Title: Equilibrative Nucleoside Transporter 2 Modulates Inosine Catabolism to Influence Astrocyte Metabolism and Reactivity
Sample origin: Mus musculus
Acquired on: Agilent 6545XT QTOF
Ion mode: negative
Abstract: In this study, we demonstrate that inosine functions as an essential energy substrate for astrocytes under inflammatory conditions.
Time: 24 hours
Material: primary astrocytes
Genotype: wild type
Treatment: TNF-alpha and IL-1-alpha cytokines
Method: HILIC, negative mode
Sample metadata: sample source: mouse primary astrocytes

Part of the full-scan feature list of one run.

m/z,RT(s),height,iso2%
98.9,8,1.3e4,-
100.9,8,3.3e3,-
83.0,9,6.0e2,-
194.9,17,3.8e2,-
234.0,33,4.4e2,-
73.0,38,3.7e2,-
695.3,48,5.1e2,-
220.9,49,6.4e3,-
222.9,49,3.7e3,-
165.0,49,1.1e3,-
239.1,49,4.8e2,-
250.1,49,3.7e2,-
389.3,50,8.7e3,-
59.0,50,7.0e3,-
374.2,50,3.2e3,-
434.3,50,2.1e3,-
293.2,50,9.0e2,-
149.0,50,6.8e3,-
265.1,50,1.9e3,-
325.2,51,8.3e2,-
339.2,51,4.1e2,-
473.2,51,4.1e2,-
311.2,51,9.3e2,-
215.9,53,5.2e3,-
217.9,54,3.8e3,-
198.9,54,2.7e3,-
200.9,54,1.8e3,-
451.9,54,1.8e3,-
449.9,54,1.4e3,-
453.9,54,7.4e2,-
219.9,54,5.0e2,-
283.3,54,1.2e3,-
255.2,55,5.9e3,-
320.8,55,9.3e2,-
322.8,55,8.8e2,-
338.8,56,6.4e2,-
157.0,57,4.4e2,-
173.0,58,6.3e2,-
201.0,58,6.3e2,-
217.0,58,8.0e2,-
119.0,60,8.1e2,-
80.0,61,6.4e2,-
336.8,66,7.4e2,-
69.0,69,1.0e4,-
200.9,73,7.1e2,-
220.9,74,1.9e4,-
222.9,74,1.0e4,-
215.9,74,2.2e3,-
217.9,74,1.6e3,-
224.9,74,1.6e3,-
236.9,74,2.8e3,-
238.9,74,1.8e3,-
113.0,74,7.1e2,-
83.0,75,2.0e5,-
85.0,75,5.0e4,-
67.0,75,8.6e3,-
98.9,75,3.2e6,-
100.9,75,9.5e5,-
59.0,75,1.1e3,-
354.0,75,5.4e2,-
114.0,76,7.2e3,-
77.0,76,2.8e3,-
62.0,76,2.1e4,-
255.2,76,3.9e3,-
69.0,76,3.1e3,-
249.0,76,2.2e3,-
283.3,76,8.4e2,-
185.9,76,6.6e2,-
64.0,76,5.9e2,-
116.9,76,5.6e2,-
183.9,77,2.8e3,-
147.0,77,1.3e3,-
227.2,77,6.8e2,-
201.0,77,5.5e2,-
342.0,77,4.6e2,-
199.2,77,7.0e3,-
229.0,77,4.2e3,-
344.0,77,2.5e3,-
146.0,77,1.1e3,-
134.0,78,1.0e3,-
242.2,83,5.2e2,-
171.1,86,4.8e2,-
78.9,88,7.7e2,-
229.0,88,5.2e2,-
80.9,89,9.4e2,-
201.0,89,3.7e2,-
344.0,90,6.2e2,-
208.0,91,3.7e2,-
115.0,91,4.2e2,-
239.0,92,1.0e4,8
130.0,92,2.2e3,-
124.0,92,2.2e3,-
80.0,93,6.8e2,-
71.0,93,4.6e2,-
69.0,96,3.8e2,-
134.0,101,1.7e3,-
217.0,101,3.9e2,-
146.0,103,3.8e2,-
141.0,107,1.3e3,-
165.0,107,4.0e2,-
